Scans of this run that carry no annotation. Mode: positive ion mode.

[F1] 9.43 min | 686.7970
mass/charge | abundance %
108.0835 | 42
115.0751 | 58
117.0901 | 100
133.0874 | 44
157.1200 | 41
175.1307 | 40
188.1019 | 48
221.1353 | 50
233.1729 | 48
375.2304 | 42
389.2452 | 46
393.2140 | 42
405.2395 | 46
439.2642 | 39
446.2754 | 43
447.2865 | 44
447.7616 | 39
477.2988 | 42
563.3677 | 53
565.3490 | 42
567.3254 | 86
683.7745 | 39

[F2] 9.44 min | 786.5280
mass/charge | abundance %
117.0902 | 3
157.1205 | 2
175.1307 | 3
186.1240 | 2
233.1733 | 2
331.2034 | 2
371.2353 | 1
389.2453 | 3
429.2749 | 1
447.2849 | 5
448.2911 | 1
505.3259 | 3
506.3297 | 2
563.3704 | 4
564.3715 | 2
621.4075 | 3
622.4136 | 1
679.4482 | 2
680.4514 | 1
737.4929 | 3
738.4926 | 1
786.5276 | 100

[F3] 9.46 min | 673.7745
mass/charge | abundance %
87.0417 | 4
108.0842 | 4
115.0741 | 5
117.0891 | 13
133.0839 | 6
175.1266 | 6
177.1101 | 4
233.1722 | 6
305.1494 | 3
344.2042 | 3
349.1789 | 5
393.2080 | 4
405.2414 | 4
407.2141 | 3
433.2687 | 4
438.2797 | 3
447.2804 | 4
491.3020 | 4
567.3268 | 4
638.4070 | 3
672.1733 | 4
673.7712 | 100

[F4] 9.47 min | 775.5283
mass/charge | abundance %
99.0783 | 29
115.0716 | 28
117.0879 | 85
157.1186 | 33
175.1290 | 71
186.1186 | 25
233.1692 | 50
313.1892 | 40
331.2012 | 28
389.2424 | 91
390.2458 | 28
445.2653 | 23
447.2812 | 86
448.2839 | 32
505.3233 | 100
506.3237 | 29
563.3614 | 67
621.4012 | 63
622.4079 | 20
679.4415 | 40
680.4479 | 36
737.4846 | 41

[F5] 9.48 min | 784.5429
mass/charge | abundance %
117.0877 | 40
175.1299 | 38
186.1181 | 35
233.1672 | 26
313.1899 | 26
331.2010 | 27
371.2255 | 27
389.2426 | 66
447.2791 | 100
448.2851 | 31
505.3188 | 87
506.3245 | 21
563.3613 | 76
564.3646 | 20
621.4016 | 69
679.4434 | 48
737.4810 | 39
738.4849 | 20
780.8248 | 40
781.1576 | 66
781.4954 | 64
782.1622 | 33

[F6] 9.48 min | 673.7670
mass/charge | abundance %
108.0819 | 4
115.0720 | 5
117.0871 | 6
133.0830 | 4
157.1183 | 4
175.1289 | 6
233.1700 | 3
313.1883 | 3
371.2247 | 4
389.2409 | 3
393.1982 | 5
409.2516 | 3
418.2400 | 5
447.2757 | 5
476.2814 | 3
505.3130 | 5
563.3639 | 3
567.3254 | 4
581.3330 | 3
595.3516 | 4
621.4091 | 4
673.7620 | 100

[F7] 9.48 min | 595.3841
mass/charge | abundance %
87.0425 | 6
115.0688 | 6
117.0870 | 9
175.1285 | 6
333.1772 | 5
350.2154 | 5
359.2094 | 7
371.2238 | 5
389.2438 | 11
405.2291 | 5
433.2282 | 6
433.2641 | 6
447.2801 | 8
449.2591 | 6
504.3098 | 6
505.3169 | 6
521.3165 | 6
563.3653 | 11
565.3315 | 5
579.3571 | 5
591.3679 | 5
595.3802 | 100

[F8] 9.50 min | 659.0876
mass/charge | abundance %
99.0779 | 4
115.0703 | 4
117.0876 | 11
133.0823 | 5
175.1266 | 8
186.1178 | 4
233.1663 | 4
349.1690 | 4
389.2357 | 5
407.2104 | 4
419.2444 | 4
439.2549 | 3
447.2710 | 4
523.2880 | 4
549.3462 | 4
551.3215 | 4
563.3615 | 3
607.3817 | 4
621.3896 | 5
639.3690 | 4
653.3881 | 5
659.0817 | 100

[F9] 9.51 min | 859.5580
mass/charge | abundance %
99.0765 | 3
115.0711 | 4
117.0879 | 3
147.0950 | 2
157.0967 | 3
157.1161 | 2
175.1281 | 3
186.1164 | 2
233.1693 | 3
263.1782 | 2
447.2790 | 3
477.2903 | 3
505.3167 | 3
535.3251 | 4
563.3584 | 3
593.3678 | 4
621.3971 | 2
679.4262 | 2
680.4371 | 2
781.4898 | 2
804.8312 | 2
859.5582 | 100

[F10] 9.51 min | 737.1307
mass/charge | abundance %
89.0562 | 3
99.0764 | 3
117.0857 | 4
133.0810 | 6
157.1155 | 3
175.1256 | 4
177.1068 | 8
233.1669 | 3
305.1417 | 4
319.1602 | 4
367.2057 | 5
388.2209 | 3
417.2506 | 3
419.2495 | 3
440.2513 | 4
449.2638 | 4
512.2965 | 4
519.3015 | 3
579.3582 | 3
593.3643 | 3
681.4141 | 3
737.1273 | 100

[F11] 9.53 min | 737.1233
mass/charge | abundance %
87.0403 | 3
115.0718 | 7
117.0862 | 5
133.0797 | 4
157.1176 | 6
175.1257 | 4
347.1913 | 3
375.2149 | 4
417.2411 | 3
419.2465 | 3
463.2682 | 4
468.2698 | 3
469.2635 | 3
505.2901 | 3
533.3265 | 3
541.3269 | 3
563.3549 | 3
609.3583 | 3
637.3881 | 3
709.4380 | 3
711.4181 | 4
737.1220 | 100

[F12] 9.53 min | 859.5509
mass/charge | abundance %
87.0386 | 2
117.0864 | 3
201.1208 | 2
233.1674 | 2
244.1558 | 2
303.1651 | 2
361.2022 | 3
389.2354 | 2
419.2422 | 3
420.2487 | 2
447.2731 | 4
477.2847 | 2
506.3068 | 2
535.3220 | 2
536.3244 | 2
563.3425 | 3
621.3929 | 2
651.3992 | 2
709.4343 | 2
767.4756 | 2
814.8360 | 2
859.5500 | 100

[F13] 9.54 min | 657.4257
mass/charge | abundance %
103.0336 | 44
117.0857 | 100
133.0809 | 78
157.1144 | 39
175.1244 | 77
177.1060 | 39
233.1625 | 43
363.1829 | 48
389.2350 | 69
409.2455 | 49
447.2736 | 80
454.2562 | 43
454.7580 | 37
465.2504 | 39
505.3123 | 79
563.3539 | 44
595.3368 | 38
607.3735 | 37
653.3799 | 61
654.0587 | 39
654.3948 | 40
654.7318 | 39

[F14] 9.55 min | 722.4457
mass/charge | abundance %
87.0398 | 3
99.0746 | 5
115.0684 | 6
117.0849 | 7
133.0794 | 4
175.1249 | 5
205.1347 | 3
233.1635 | 4
347.1836 | 6
361.2035 | 3
367.2050 | 3
391.2154 | 3
393.1858 | 4
402.2374 | 3
425.2465 | 3
429.2630 | 3
437.2164 | 3
512.2994 | 3
521.3032 | 3
579.3421 | 3
695.4199 | 3
722.4432 | 100

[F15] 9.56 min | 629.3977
mass/charge | abundance %
87.0405 | 6
99.0754 | 6
108.0809 | 11
115.0704 | 12
117.0848 | 13
157.1147 | 7
175.1251 | 8
186.1135 | 6
233.1621 | 7
333.1685 | 6
366.7195 | 6
389.2348 | 10
391.2106 | 6
405.2259 | 7
435.2347 | 7
447.2697 | 9
463.2603 | 6
505.3102 | 6
563.3475 | 6
609.3464 | 6
627.8777 | 9
629.3884 | 100

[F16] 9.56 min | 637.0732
mass/charge | abundance %
117.0871 | 54
133.0791 | 64
157.1135 | 30
175.1260 | 67
319.1582 | 31
331.1925 | 30
345.1868 | 29
374.2058 | 40
377.1955 | 36
389.2325 | 100
432.2475 | 49
435.2335 | 42
438.2627 | 35
447.2697 | 66
453.2765 | 32
461.2720 | 53
490.2871 | 31
493.2762 | 30
505.3115 | 47
548.8412 | 35
563.3497 | 42
607.3638 | 31

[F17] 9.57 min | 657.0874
mass/charge | abundance %
115.0695 | 48
117.0855 | 84
144.0698 | 65
175.1235 | 76
233.1668 | 72
313.1841 | 60
343.2034 | 49
363.1831 | 70
389.2337 | 86
390.2383 | 56
421.2144 | 60
447.2727 | 100
454.2613 | 57
483.2856 | 50
505.3046 | 68
537.2944 | 70
621.3943 | 52
653.3789 | 66
653.7305 | 92
654.0613 | 70
654.3909 | 77
654.7460 | 68

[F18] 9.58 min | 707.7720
mass/charge | abundance %
87.0404 | 5
89.0552 | 4
99.0749 | 3
117.0853 | 6
133.0798 | 4
177.1035 | 3
233.1639 | 3
381.2175 | 3
389.2242 | 3
396.2180 | 3
405.2310 | 3
410.2351 | 3
419.2448 | 4
447.2698 | 3
476.2636 | 3
482.2832 | 3
490.2846 | 3
490.7934 | 3
519.3094 | 3
609.3598 | 3
625.3483 | 3
707.7682 | 100

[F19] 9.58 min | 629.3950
mass/charge | abundance %
108.0805 | 4
115.0695 | 5
117.0855 | 9
133.0797 | 4
175.1262 | 4
177.1060 | 4
233.1646 | 4
331.1962 | 3
333.1741 | 4
371.2275 | 4
389.2307 | 7
433.2558 | 4
439.2553 | 4
447.2702 | 8
468.2806 | 5
493.2770 | 3
497.3002 | 6
505.3094 | 8
563.3507 | 4
565.3221 | 4
609.3499 | 4
629.3907 | 100

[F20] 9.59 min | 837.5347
mass/charge | abundance %
99.0757 | 5
117.0857 | 2
157.1149 | 2
233.1684 | 3
313.1840 | 2
375.2153 | 5
389.2333 | 2
433.2607 | 3
447.2716 | 4
491.2894 | 2
505.3070 | 2
549.3350 | 4
607.3737 | 2
665.4130 | 2
679.4298 | 2
723.4471 | 2
737.4621 | 2
785.8173 | 2
814.8613 | 2
815.1740 | 2
815.4888 | 2
837.5350 | 100

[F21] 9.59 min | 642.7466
mass/charge | abundance %
115.0697 | 42
117.0844 | 100
133.0791 | 54
157.1136 | 60
177.1060 | 37
186.1164 | 38
233.1650 | 47
313.1805 | 40
319.1551 | 42
371.2232 | 34
387.2175 | 36
389.2338 | 74
390.2352 | 34
432.2475 | 57
447.2714 | 76
461.2661 | 47
493.2758 | 40
505.3095 | 66
563.3512 | 66
609.3531 | 39
621.3889 | 56
639.3848 | 35

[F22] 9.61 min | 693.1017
mass/charge | abundance %
87.0428 | 3
99.0760 | 4
108.0809 | 4
115.0686 | 3
117.0847 | 4
133.0797 | 4
175.1265 | 3
177.1066 | 4
305.1461 | 4
345.1836 | 4
349.1708 | 3
361.2077 | 4
389.2302 | 5
396.2173 | 5
405.2284 | 3
424.2513 | 4
432.2580 | 3
446.2607 | 3
479.2600 | 3
497.3029 | 3
690.9406 | 4
693.0970 | 100

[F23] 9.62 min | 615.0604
mass/charge | abundance %
87.0403 | 4
115.0709 | 7
117.0858 | 9
133.0791 | 6
175.1281 | 6
177.1041 | 4
233.1652 | 7
313.1867 | 9
331.1932 | 4
361.2072 | 4
389.2340 | 11
391.2141 | 10
417.2430 | 8
429.2632 | 5
447.2742 | 9
449.2554 | 7
503.2999 | 5
504.3044 | 5
505.3107 | 7
563.3505 | 9
607.3815 | 6
615.0520 | 100

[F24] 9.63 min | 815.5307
mass/charge | abundance %
117.0865 | 4
157.1005 | 2
157.1155 | 2
175.1273 | 4
186.1172 | 3
215.1402 | 1
331.1954 | 2
389.2373 | 5
447.2796 | 4
448.2789 | 1
505.3148 | 5
563.3557 | 3
564.3572 | 1
621.3972 | 3
622.3954 | 2
679.4360 | 3
737.4769 | 3
738.4826 | 2
771.1564 | 1
795.5164 | 2
796.5182 | 1
815.5313 | 100

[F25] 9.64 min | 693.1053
mass/charge | abundance %
108.0821 | 2
117.0872 | 7
133.0816 | 4
175.1280 | 3
177.1057 | 3
233.1656 | 3
375.2240 | 2
377.2018 | 2
389.2335 | 3
433.2545 | 2
447.2727 | 5
477.2894 | 2
491.2966 | 2
505.3117 | 2
509.2704 | 2
512.3007 | 2
534.3145 | 3
551.3184 | 2
567.3173 | 2
621.3883 | 2
637.3846 | 2
693.1004 | 100

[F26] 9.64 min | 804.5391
mass/charge | abundance %
115.0704 | 40
117.0868 | 54
157.1159 | 32
175.1261 | 60
233.1653 | 40
313.1874 | 29
331.1973 | 37
389.2354 | 94
390.2422 | 22
447.2743 | 100
448.2777 | 22
505.3154 | 72
506.3224 | 25
563.3560 | 56
564.3568 | 26
621.3969 | 74
679.4354 | 59
680.4386 | 22
737.4752 | 29
795.5142 | 34
800.8311 | 28
801.1585 | 24

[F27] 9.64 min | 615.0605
mass/charge | abundance %
115.0708 | 4
117.0867 | 5
133.0807 | 3
175.1279 | 6
233.1674 | 5
255.1500 | 3
331.1941 | 5
347.1892 | 3
371.2234 | 4
388.2260 | 3
389.2354 | 9
391.2191 | 5
417.2520 | 6
446.2661 | 5
447.2743 | 11
487.3032 | 3
504.3014 | 3
505.3174 | 7
507.2975 | 3
561.3365 | 4
563.3557 | 7
615.0552 | 100

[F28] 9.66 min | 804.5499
mass/charge | abundance %
99.0771 | 23
115.0721 | 33
117.0880 | 85
157.1016 | 28
157.1175 | 25
175.1291 | 67
186.1186 | 29
233.1683 | 55
313.1907 | 40
331.1987 | 33
389.2422 | 78
447.2826 | 100
448.2848 | 25
505.3218 | 68
506.3254 | 28
563.3644 | 75
564.3679 | 26
621.4052 | 76
679.4442 | 71
737.4825 | 34
795.5249 | 42
800.8412 | 25

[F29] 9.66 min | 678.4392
mass/charge | abundance %
99.0782 | 3
108.0825 | 3
115.0713 | 4
117.0881 | 6
133.0820 | 4
157.0989 | 3
175.1294 | 4
233.1691 | 4
349.1749 | 3
389.2424 | 4
391.2252 | 3
403.2300 | 3
405.2310 | 3
435.2479 | 3
447.2783 | 5
465.2603 | 3
491.3116 | 3
505.3220 | 3
549.3492 | 3
563.3667 | 3
581.3333 | 3
678.4368 | 100

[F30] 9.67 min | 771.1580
mass/charge | abundance %
99.0778 | 4
115.0717 | 3
117.0889 | 7
133.0819 | 5
157.1157 | 4
166.0884 | 4
175.1306 | 5
177.1114 | 4
188.0984 | 3
349.1731 | 4
389.2315 | 4
393.1992 | 5
447.2650 | 5
461.2795 | 3
498.2997 | 3
535.3287 | 4
557.3445 | 3
585.3588 | 3
741.4524 | 5
753.4808 | 3
755.4510 | 4
771.1583 | 100

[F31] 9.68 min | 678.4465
mass/charge | abundance %
117.0889 | 7
157.1237 | 4
173.0976 | 2
175.1316 | 5
255.1530 | 2
313.1959 | 3
387.2321 | 2
389.2444 | 4
396.2344 | 2
407.2169 | 2
409.2640 | 3
431.7621 | 3
433.2734 | 2
447.2881 | 7
461.2798 | 3
465.2603 | 2
483.2965 | 3
490.3119 | 2
491.3153 | 3
505.3268 | 6
593.3713 | 2
678.4446 | 100

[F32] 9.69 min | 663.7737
mass/charge | abundance %
87.0430 | 3
108.0833 | 5
117.0898 | 8
133.0836 | 6
175.1308 | 7
177.1099 | 3
197.1104 | 3
233.1717 | 4
319.1699 | 3
361.2137 | 3
389.2449 | 4
421.2309 | 3
447.2857 | 4
453.2794 | 4
463.2833 | 3
507.3073 | 3
563.3657 | 3
621.4116 | 3
651.4266 | 3
653.3987 | 3
661.4437 | 2
663.7695 | 100

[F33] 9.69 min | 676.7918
mass/charge | abundance %
99.0785 | 33
115.0727 | 45
117.0894 | 100
133.0844 | 34
175.1303 | 70
177.1098 | 64
186.1205 | 39
313.1955 | 46
389.2461 | 91
395.2366 | 34
409.2637 | 33
421.2369 | 36
447.2888 | 88
448.2910 | 37
454.2771 | 42
477.2959 | 36
505.3313 | 46
512.8204 | 36
541.3380 | 40
563.3685 | 60
621.4106 | 45
673.7702 | 45

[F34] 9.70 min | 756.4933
mass/charge | abundance %
99.0800 | 4
117.0890 | 6
133.0835 | 4
157.1234 | 5
175.1327 | 3
177.1098 | 4
333.1835 | 2
345.2032 | 3
361.2157 | 3
374.2162 | 2
381.2299 | 2
389.2280 | 3
391.2254 | 3
419.2540 | 4
425.2547 | 3
461.2827 | 2
469.2831 | 2
512.3235 | 2
563.3587 | 2
702.4580 | 3
725.4543 | 3
756.4913 | 100

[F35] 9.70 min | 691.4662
mass/charge | abundance %
99.0791 | 35
117.0884 | 51
157.1219 | 37
175.1315 | 72
177.1123 | 32
349.1826 | 33
360.2141 | 40
371.2323 | 33
389.2430 | 100
400.7531 | 36
418.2507 | 45
447.2836 | 59
503.3099 | 32
505.3257 | 70
563.3613 | 79
581.3433 | 35
621.4091 | 80
622.4128 | 64
639.3846 | 36
687.7719 | 37
688.4429 | 83
688.7698 | 37

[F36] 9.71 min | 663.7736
mass/charge | abundance %
87.0425 | 3
108.0839 | 6
115.0728 | 4
117.0901 | 6
133.0847 | 4
151.0823 | 3
157.1199 | 3
175.1317 | 5
319.1713 | 3
331.2082 | 4
363.1932 | 3
377.2125 | 4
389.2457 | 3
421.2365 | 3
435.2532 | 3
447.2874 | 4
461.2807 | 3
505.3313 | 4
563.3680 | 3
595.3575 | 2
651.4243 | 3
663.7697 | 100

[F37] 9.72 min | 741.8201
mass/charge | abundance %
115.0755 | 4
117.0895 | 5
133.0839 | 4
144.0791 | 2
175.1315 | 5
177.1114 | 5
191.1302 | 3
405.2382 | 2
410.2531 | 3
417.2518 | 3
421.2342 | 2
424.2723 | 2
446.2827 | 2
461.2826 | 3
463.2827 | 2
482.3015 | 3
523.3024 | 2
667.4147 | 2
693.4410 | 3
739.4678 | 2
740.0794 | 3
741.8186 | 100

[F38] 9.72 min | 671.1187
mass/charge | abundance %
87.0441 | 56
115.0745 | 73
117.0901 | 98
133.0825 | 66
144.0764 | 61
175.1301 | 59
177.1134 | 62
305.1538 | 62
313.1948 | 86
338.6933 | 57
363.1944 | 87
367.2157 | 78
371.2355 | 54
389.2459 | 74
396.2369 | 64
425.2603 | 100
447.2882 | 89
483.2971 | 56
483.7940 | 56
505.3296 | 69
512.3193 | 92
621.4105 | 63

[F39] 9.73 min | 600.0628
mass/charge | abundance %
87.0437 | 5
117.0899 | 13
144.0855 | 5
205.1380 | 5
331.2058 | 5
351.2486 | 6
361.2143 | 7
366.2268 | 7
395.2464 | 8
410.2607 | 5
419.2600 | 5
424.2687 | 6
447.2893 | 10
448.2867 | 8
454.2859 | 6
487.3195 | 6
496.3035 | 5
503.3349 | 7
505.3206 | 6
563.3655 | 6
594.3834 | 6
600.0641 | 100

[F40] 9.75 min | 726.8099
mass/charge | abundance %
87.0442 | 3
99.0781 | 6
117.0906 | 5
133.0864 | 6
157.1219 | 2
175.1313 | 4
177.1106 | 3
347.2014 | 3
349.1803 | 3
363.1957 | 2
388.2401 | 3
396.2339 | 3
405.2422 | 4
447.2771 | 3
468.2906 | 3
477.2972 | 2
482.3134 | 3
497.3159 | 2
521.3250 | 2
533.3230 | 3
535.3408 | 4
726.8076 | 100

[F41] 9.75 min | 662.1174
mass/charge | abundance %
115.0735 | 70
117.0905 | 68
157.1201 | 64
175.1313 | 59
186.1238 | 45
233.1729 | 62
319.1694 | 44
331.2071 | 36
377.2097 | 45
380.2433 | 50
389.2487 | 100
403.2427 | 39
432.2664 | 54
432.7695 | 52
438.2785 | 40
447.2864 | 69
461.2831 | 45
490.3042 | 36
505.3299 | 63
563.3687 | 51
621.4144 | 60
659.0977 | 38

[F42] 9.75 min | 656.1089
mass/charge | abundance %
115.0735 | 53
117.0890 | 76
133.0842 | 70
151.0837 | 54
175.1313 | 83
261.1337 | 53
319.1691 | 98
331.2063 | 62
345.2059 | 53
374.2228 | 85
374.7278 | 78
377.2065 | 68
389.2466 | 100
409.2632 | 86
432.2644 | 65
435.2512 | 66
447.2849 | 86
461.2906 | 56
490.3054 | 50
505.3308 | 80
519.3314 | 80
577.8784 | 49

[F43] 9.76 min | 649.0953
mass/charge | abundance %
99.0791 | 3
108.0837 | 3
115.0738 | 4
117.0892 | 7
157.1210 | 4
175.1308 | 6
319.1694 | 3
333.1827 | 4
389.2475 | 5
391.2273 | 4
409.2591 | 4
439.2689 | 4
447.2840 | 5
449.2637 | 4
468.2900 | 4
505.3295 | 5
507.3083 | 4
526.3303 | 3
555.3510 | 3
563.3676 | 8
621.4096 | 3
649.0918 | 100

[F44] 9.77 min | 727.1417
mass/charge | abundance %
115.0758 | 3
117.0894 | 6
133.0838 | 4
144.0738 | 3
175.1285 | 3
177.1098 | 4
233.1739 | 2
333.1860 | 2
349.1775 | 3
377.2074 | 3
389.2442 | 3
405.2381 | 2
432.2643 | 3
447.2858 | 3
490.2985 | 2
491.3089 | 2
505.3216 | 3
535.3411 | 3
643.3956 | 2
667.4120 | 2
725.4554 | 2
727.1406 | 100

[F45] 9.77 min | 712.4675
mass/charge | abundance %
89.0579 | 3
115.0734 | 4
117.0895 | 6
133.0840 | 4
157.1197 | 5
175.1289 | 4
177.1093 | 3
361.2152 | 3
366.2203 | 3
405.2411 | 3
419.2541 | 3
433.2685 | 3
435.2502 | 3
449.2657 | 3
461.2859 | 4
489.2997 | 3
490.8062 | 3
665.4280 | 3
667.4120 | 3
681.4326 | 3
709.4636 | 3
712.4658 | 100

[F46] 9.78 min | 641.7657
mass/charge | abundance %
115.0744 | 55
117.0896 | 44
175.1306 | 62
313.1971 | 47
333.1846 | 46
352.2118 | 42
380.2411 | 42
381.2284 | 37
389.2451 | 82
391.2260 | 48
409.2599 | 66
438.2783 | 43
439.2726 | 52
447.2873 | 100
449.2611 | 43
468.2906 | 44
468.7889 | 43
496.3124 | 39
497.8113 | 46
505.3252 | 56
526.3275 | 52
623.3867 | 37

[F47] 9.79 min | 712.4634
mass/charge | abundance %
115.0721 | 3
117.0883 | 5
133.0835 | 4
157.1204 | 3
175.1289 | 3
177.1087 | 4
186.1196 | 2
233.1714 | 3
371.2294 | 4
417.2540 | 3
439.2658 | 3
446.2747 | 3
447.2778 | 4
451.2455 | 2
461.2806 | 2
475.2893 | 2
593.3738 | 3
606.3866 | 2
621.4064 | 3
651.4208 | 2
709.4549 | 2
712.4622 | 100

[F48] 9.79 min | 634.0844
mass/charge | abundance %
108.0830 | 4
115.0724 | 5
117.0885 | 9
157.1193 | 4
175.1307 | 3
233.1707 | 3
347.1976 | 3
371.2320 | 3
388.2394 | 3
389.2443 | 9
391.2235 | 3
405.2374 | 4
417.7601 | 3
438.2820 | 3
447.2832 | 9
463.2774 | 3
505.3270 | 6
563.3699 | 5
564.3657 | 3
579.3606 | 3
621.4139 | 3
634.0801 | 100

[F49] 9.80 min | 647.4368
mass/charge | abundance %
87.0429 | 43
103.0368 | 42
117.0874 | 67
175.1298 | 59
177.1115 | 43
233.1686 | 50
313.1927 | 44
331.2044 | 54
333.1819 | 46
371.2325 | 43
381.2292 | 53
389.2448 | 100
391.2227 | 61
409.2531 | 42
410.2454 | 55
439.2662 | 43
447.2859 | 74
449.2635 | 65
505.3267 | 65
507.3026 | 57
621.4068 | 67
644.0825 | 42

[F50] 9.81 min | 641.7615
mass/charge | abundance %
115.0717 | 34
117.0885 | 72
175.1297 | 33
371.2382 | 34
380.2414 | 43
381.7293 | 33
389.2440 | 67
390.2452 | 50
391.2225 | 57
410.2466 | 41
410.7487 | 44
439.2663 | 34
447.2846 | 100
449.2610 | 48
468.2917 | 36
497.3088 | 53
505.3251 | 48
506.3306 | 31
563.3643 | 44
565.3482 | 33
613.3996 | 35
623.3915 | 38

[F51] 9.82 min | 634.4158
mass/charge | abundance %
108.0860 | 3
117.0891 | 5
133.0830 | 3
157.1191 | 4
175.1284 | 4
233.1709 | 2
347.1979 | 3
359.2153 | 2
388.2349 | 3
389.2426 | 5
409.2585 | 3
417.2554 | 2
446.2734 | 3
447.2849 | 6
449.2679 | 2
463.2786 | 5
487.3172 | 2
504.3125 | 2
505.3225 | 5
563.3655 | 4
621.4047 | 3
634.4125 | 100

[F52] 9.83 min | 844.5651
mass/charge | abundance %
117.0877 | 2
175.1294 | 2
186.1206 | 2
233.1700 | 3
371.2371 | 2
389.2416 | 5
447.2828 | 4
505.3211 | 4
563.3666 | 4
564.3672 | 3
621.4066 | 3
622.4094 | 2
679.4491 | 5
680.4459 | 2
712.4464 | 2
727.1276 | 2
737.4913 | 3
790.1795 | 4
790.5072 | 4
790.8382 | 2
795.5280 | 2
844.5674 | 100

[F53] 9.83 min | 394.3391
mass/charge | abundance %
96.0865 | 1
106.0630 | 1
120.0710 | 1
132.9966 | 1
134.0938 | 25
135.0992 | 2
139.1109 | 1
161.0565 | 1
175.0682 | 1
177.0862 | 1
190.0887 | 1
251.1698 | 1
252.1702 | 1
301.1805 | 1
322.2465 | 7
323.2530 | 4
324.2578 | 1
337.2632 | 1
355.2444 | 2
356.2444 | 1
392.3875 | 1
394.3392 | 100

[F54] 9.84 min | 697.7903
mass/charge | abundance %
108.0825 | 2
115.0763 | 3
117.0884 | 6
133.0839 | 3
157.1196 | 3
177.1085 | 3
349.1770 | 3
363.1924 | 2
367.2126 | 3
389.2434 | 4
402.2500 | 2
403.2484 | 2
409.2608 | 3
433.2677 | 3
447.2882 | 4
505.3255 | 3
512.3137 | 2
563.3673 | 2
619.3932 | 2
621.4117 | 3
679.4528 | 3
697.7877 | 100

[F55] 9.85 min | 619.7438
mass/charge | abundance %
108.0841 | 3
175.1307 | 4
186.1205 | 3
331.2000 | 5
331.9500 | 5
347.1962 | 3
389.2463 | 4
393.9634 | 9
395.2429 | 4
413.9712 | 5
415.9656 | 4
424.7682 | 3
447.2850 | 7
455.9799 | 8
475.9877 | 7
477.2889 | 4
477.9815 | 16
505.3287 | 5
539.9976 | 31
558.0061 | 8
563.3660 | 5
619.7390 | 100

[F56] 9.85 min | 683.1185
mass/charge | abundance %
108.0848 | 2
115.0741 | 4
117.0895 | 5
157.1205 | 3
175.1301 | 5
233.1731 | 2
375.2262 | 2
389.2501 | 3
391.2224 | 2
395.2390 | 2
417.7515 | 2
433.2682 | 2
435.2509 | 2
447.2825 | 3
482.3096 | 2
505.3227 | 3
507.3050 | 2
537.3166 | 2
563.3694 | 2
621.4083 | 2
679.4440 | 3
683.1127 | 100

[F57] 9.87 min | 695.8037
mass/charge | abundance %
87.0426 | 50
115.0745 | 47
117.0886 | 93
175.1314 | 54
313.1915 | 58
331.2028 | 49
363.1967 | 43
389.2478 | 95
396.2354 | 45
421.2319 | 55
447.2880 | 100
454.2787 | 52
467.3048 | 43
483.2972 | 49
483.8021 | 52
505.3269 | 83
563.3699 | 51
621.4127 | 59
653.4025 | 55
679.4534 | 89
692.7806 | 97
693.1136 | 54

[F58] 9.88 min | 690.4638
mass/charge | abundance %
117.0894 | 100
144.0728 | 36
175.1319 | 44
177.1101 | 47
305.1537 | 42
363.1940 | 74
367.2144 | 45
389.2473 | 62
396.2367 | 49
396.7436 | 37
421.2372 | 37
425.2585 | 46
447.2882 | 70
454.2742 | 48
483.2972 | 65
505.3307 | 37
512.3188 | 46
570.3582 | 42
595.3551 | 41
621.4056 | 39
653.3989 | 36
679.4542 | 36

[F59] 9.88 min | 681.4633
mass/charge | abundance %
108.0838 | 65
117.0891 | 88
133.0844 | 87
157.1209 | 63
175.1293 | 79
233.1727 | 50
319.1684 | 51
371.2361 | 51
389.2464 | 62
403.7451 | 47
409.2600 | 47
410.2551 | 51
419.2501 | 44
447.2867 | 53
461.2857 | 48
490.8122 | 44
505.3276 | 100
519.3239 | 43
563.3685 | 67
621.4117 | 68
667.4147 | 47
679.4485 | 92

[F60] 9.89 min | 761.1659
mass/charge | abundance %
89.0571 | 2
99.0777 | 3
115.0745 | 4
117.0884 | 5
133.0841 | 3
144.0746 | 3
166.0905 | 3
177.1100 | 3
197.1107 | 2
374.2242 | 3
395.2507 | 3
418.2460 | 3
419.2596 | 3
439.2733 | 2
447.2750 | 3
476.2999 | 2
505.3079 | 3
507.3052 | 3
626.3938 | 3
707.4589 | 3
709.4628 | 3
761.1630 | 100

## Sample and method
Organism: Mus musculus
MS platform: maXis
Sample: treatment stage: Post-treatment; method: C18 reverse phase, positive ESI LC-MS/MS; treatment: drinking water only (control); material: feces; time: day after treatment: d11
Keywords: Metabolomics
